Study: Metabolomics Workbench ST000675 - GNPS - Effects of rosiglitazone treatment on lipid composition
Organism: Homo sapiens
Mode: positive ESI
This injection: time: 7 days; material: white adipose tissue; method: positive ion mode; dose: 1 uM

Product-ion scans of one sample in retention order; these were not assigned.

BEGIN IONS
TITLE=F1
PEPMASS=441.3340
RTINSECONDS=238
59.0657 5
380.9664 2
383.3027 9
441.3405 100
END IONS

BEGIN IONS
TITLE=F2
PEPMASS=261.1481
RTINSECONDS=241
54.9927 8
98.9771 100
99.9760 31
99.9824 6
140.0047 33
141.0080 53
158.9973 14
159.0344 21
160.0008 14
160.0390 42
180.1436 15
182.9906 8
201.0657 7
201.1247 7
216.9701 17
219.9124 4
220.0568 13
END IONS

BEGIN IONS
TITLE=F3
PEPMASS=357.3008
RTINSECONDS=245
74.1007 6
88.1147 33
111.0425 35
124.9901 31
128.9556 8
142.0888 17
190.9594 10
234.9195 32
235.0331 43
237.0139 65
252.9391 33
253.0211 100
298.1786 24
312.2347 25
325.2699 31
340.1577 77
340.3254 52
END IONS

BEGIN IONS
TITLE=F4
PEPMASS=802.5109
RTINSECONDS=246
59.0682 1
184.0770 19
617.5040 16
617.5433 6
771.2700 4
784.4765 4
784.5240 14
802.5199 100
END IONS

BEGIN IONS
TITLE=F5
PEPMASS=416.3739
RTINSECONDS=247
88.1156 15
381.3020 9
399.2621 9
399.3267 52
416.3705 100
END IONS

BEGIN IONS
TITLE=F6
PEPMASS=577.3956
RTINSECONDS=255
266.2487 36
370.3102 100
532.3510 7
577.4025 38
END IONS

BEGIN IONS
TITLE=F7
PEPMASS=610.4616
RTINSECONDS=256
145.1053 5
199.1462 17
221.0882 19
260.1559 10
266.9985 4
281.0547 5
283.2023 38
355.0698 69
419.2953 6
427.3082 36
565.4078 100
593.2731 57
593.2874 42
END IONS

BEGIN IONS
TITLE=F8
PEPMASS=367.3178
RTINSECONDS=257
58.0665 1
59.0615 4
71.0898 2
84.0899 2
88.1119 7
89.1139 4
121.0999 5
128.9574 6
141.0998 3
152.0674 2
157.0023 10
175.0161 3
183.1231 3
219.0057 7
219.9310 3
221.0029 2
247.0192 13
254.1539 2
262.9294 2
263.0187 11
265.2264 3
266.1461 4
279.0942 10
280.0940 34
280.1599 16
280.2032 3
306.9193 3
307.0192 9
322.9900 2
325.1827 2
325.2069 3
349.0827 5
349.2145 2
349.3121 2
367.3176 100
END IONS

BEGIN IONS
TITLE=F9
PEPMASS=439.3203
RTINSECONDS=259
69.0695 1
81.0720 3
95.0830 2
121.1004 2
128.9566 3
135.1197 5
137.1337 2
154.9308 4
163.1497 4
169.0411 5
175.1464 2
177.1628 2
208.0715 2
210.9653 3
214.9476 11
221.1162 3
233.1545 2
239.1515 6
251.1120 4
256.9234 3
256.9641 6
274.9682 3
283.2645 4
289.1814 4
307.0133 3
318.9720 5
353.9755 4
376.9872 3
378.9491 3
378.9886 9
394.2376 5
394.2838 3
395.1124 2
411.3235 12
421.3042 13
439.3206 100
END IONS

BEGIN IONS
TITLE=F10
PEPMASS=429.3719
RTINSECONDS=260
88.1142 18
89.1167 15
102.1274 16
102.1347 6
165.0896 40
247.1081 15
309.1725 22
369.0267 12
369.1406 12
412.3727 19
429.3718 100
END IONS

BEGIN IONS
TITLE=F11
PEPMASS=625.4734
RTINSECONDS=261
59.0666 16
521.2953 13
552.2441 8
565.1326 11
608.2963 100
625.4714 94
END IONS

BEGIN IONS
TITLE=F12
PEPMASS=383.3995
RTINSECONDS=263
59.0656 4
69.0479 1
88.1157 4
100.1139 1
121.0999 1
135.1195 1
156.1437 1
163.1508 1
167.1483 1
194.1235 1
197.1329 2
223.1114 1
224.1456 2
240.1488 2
256.9586 1
279.1087 1
282.1717 1
296.1958 1
301.0873 1
301.1399 2
323.1282 1
323.2153 2
324.1975 2
325.2166 1
325.2830 7
333.3163 2
338.3398 11
339.0665 2
341.1814 1
341.2050 2
341.2439 3
348.1841 1
366.1905 1
366.2108 1
366.2189 4
383.3997 100
END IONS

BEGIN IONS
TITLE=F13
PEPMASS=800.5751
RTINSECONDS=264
184.0728 21
615.4926 2
782.5665 55
800.5681 100
END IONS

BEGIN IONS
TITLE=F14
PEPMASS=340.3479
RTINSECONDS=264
55.0622 4
57.0679 1
83.0892 3
84.0854 1
84.0921 3
86.0582 1
88.1108 1
121.0953 2
135.1157 2
171.0750 5
213.1167 3
234.2292 2
239.1385 2
257.1578 5
270.2646 2
284.2823 5
305.2553 4
305.3092 10
323.3028 8
323.3275 10
340.3490 100
END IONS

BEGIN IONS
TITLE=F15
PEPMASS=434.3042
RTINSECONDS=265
163.1062 2
173.0867 10
216.1391 14
351.2025 3
351.2374 9
351.3016 5
378.2436 16
419.2867 4
434.2984 100
END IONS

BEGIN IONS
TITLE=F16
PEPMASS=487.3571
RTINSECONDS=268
97.0731 8
133.0964 7
145.1037 13
157.0966 8
173.1293 8
187.1435 6
263.1711 3
339.0374 15
349.2473 39
349.2613 8
367.0407 12
469.3450 74
487.3643 100
END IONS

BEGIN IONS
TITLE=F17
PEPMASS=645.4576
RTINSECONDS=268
88.1130 42
396.3251 4
396.3425 2
587.4155 3
645.4532 100
END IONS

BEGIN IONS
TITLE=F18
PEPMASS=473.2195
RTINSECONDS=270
147.0206 11
229.0019 5
305.0349 5
361.0944 12
417.1590 100
473.2222 44
END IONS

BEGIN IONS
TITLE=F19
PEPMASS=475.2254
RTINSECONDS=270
117.0087 5
147.0221 12
148.0246 5
165.0308 7
217.0890 4
223.0491 16
271.2072 5
279.1174 11
361.0996 14
417.1596 18
418.1562 26
418.1693 16
419.1666 100
475.2266 79
END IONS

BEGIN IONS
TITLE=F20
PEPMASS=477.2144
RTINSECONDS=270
215.1417 7
223.0514 15
271.2046 15
279.1147 26
305.0359 11
335.1781 39
361.0967 25
417.1588 100
477.2200 7
END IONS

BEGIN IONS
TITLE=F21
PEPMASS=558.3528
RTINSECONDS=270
117.0711 10
292.2636 24
395.0589 6
396.3269 100
475.0118 4
558.3566 9
END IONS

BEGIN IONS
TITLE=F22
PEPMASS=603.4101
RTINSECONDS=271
117.0707 11
227.1983 14
263.2399 5
275.2329 4
292.2634 35
309.2862 9
396.3256 100
558.3679 16
603.4034 12
END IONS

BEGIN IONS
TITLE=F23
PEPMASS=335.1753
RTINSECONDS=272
197.1332 24
243.1805 7
271.2063 77
279.1171 51
283.1522 11
335.1794 100
END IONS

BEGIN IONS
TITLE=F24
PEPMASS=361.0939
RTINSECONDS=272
128.9546 17
211.0498 4
223.0517 7
279.1151 12
300.8784 17
361.0974 100
END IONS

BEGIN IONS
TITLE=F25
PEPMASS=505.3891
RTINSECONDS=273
223.0496 14
279.1256 16
403.3548 5
417.1594 60
445.3842 5
505.3877 100
END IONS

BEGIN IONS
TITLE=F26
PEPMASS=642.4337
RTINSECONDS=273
225.0587 4
337.1830 4
457.1333 7
505.3448 12
512.1894 16
513.1805 8
513.2068 5
568.2531 6
569.2603 14
625.3211 100
625.4068 5
625.4385 5
END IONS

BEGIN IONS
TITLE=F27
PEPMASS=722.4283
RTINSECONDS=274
101.1067 2
102.1290 16
433.1532 1
509.1700 2
509.1924 1
565.2501 3
621.3096 28
623.3225 2
722.4258 100
END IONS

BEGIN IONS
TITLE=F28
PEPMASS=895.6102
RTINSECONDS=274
159.0825 2
227.1994 12
309.2834 26
878.4142 39
887.0793 18
895.6166 100
END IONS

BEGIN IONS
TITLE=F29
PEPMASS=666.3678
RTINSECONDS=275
509.1827 10
565.2453 8
621.3079 95
666.3664 100
END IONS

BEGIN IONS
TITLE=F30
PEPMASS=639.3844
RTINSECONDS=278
223.0519 5
279.1152 5
335.1775 5
336.1807 6
453.1231 6
454.1267 9
509.1851 14
510.1879 32
565.2470 6
566.2502 31
621.3088 4
622.3109 100
END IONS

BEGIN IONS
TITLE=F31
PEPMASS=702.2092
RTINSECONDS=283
184.0756 4
207.0346 3
223.0620 7
267.0020 7
281.0526 12
297.0826 5
341.0201 16
355.0696 37
371.1023 38
429.0884 27
445.1190 31
643.2760 4
644.3085 7
667.1750 6
702.2128 100
END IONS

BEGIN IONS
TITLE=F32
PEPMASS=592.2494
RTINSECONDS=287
59.0679 1
309.2867 7
318.9041 4
463.0441 4
485.9841 4
532.0505 2
547.9950 10
592.2495 100
END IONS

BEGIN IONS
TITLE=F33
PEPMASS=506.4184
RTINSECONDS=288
55.0591 4
88.1121 97
137.0619 7
333.2832 22
334.2398 49
362.2866 38
390.2925 18
400.3470 36
404.3595 72
418.3754 100
428.3514 6
446.3727 91
506.4207 85
END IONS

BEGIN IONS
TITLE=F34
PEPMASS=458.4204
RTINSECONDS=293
88.1235 1
98.0916 2
156.1349 3
174.1506 11
325.3127 17
458.4193 100
END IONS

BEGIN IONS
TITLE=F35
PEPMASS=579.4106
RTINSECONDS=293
117.0682 5
239.2321 8
268.2627 6
319.2019 5
372.3256 100
450.2674 5
END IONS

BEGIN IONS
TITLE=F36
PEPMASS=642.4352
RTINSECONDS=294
105.0674 10
105.0775 4
385.2968 5
505.3437 23
589.4771 17
625.4038 100
625.4430 5
END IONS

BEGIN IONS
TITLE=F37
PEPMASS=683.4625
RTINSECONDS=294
59.0630 8
468.3703 8
622.3203 9
623.3046 29
683.4655 100
END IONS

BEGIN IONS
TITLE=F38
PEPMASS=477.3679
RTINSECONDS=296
59.0623 100
137.0693 11
168.1506 8
207.1290 14
297.0540 11
313.0236 11
361.1039 25
394.2350 13
417.1513 66
460.2815 28
460.2996 7
END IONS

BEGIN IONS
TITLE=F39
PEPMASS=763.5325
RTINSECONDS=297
143.1194 10
143.1547 100
227.1982 4
309.2812 9
574.4863 41
703.2811 10
763.5264 44
END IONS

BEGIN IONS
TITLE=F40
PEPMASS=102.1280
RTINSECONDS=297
58.0688 6
60.0479 68
60.0842 11
74.0986 4
102.1297 100
END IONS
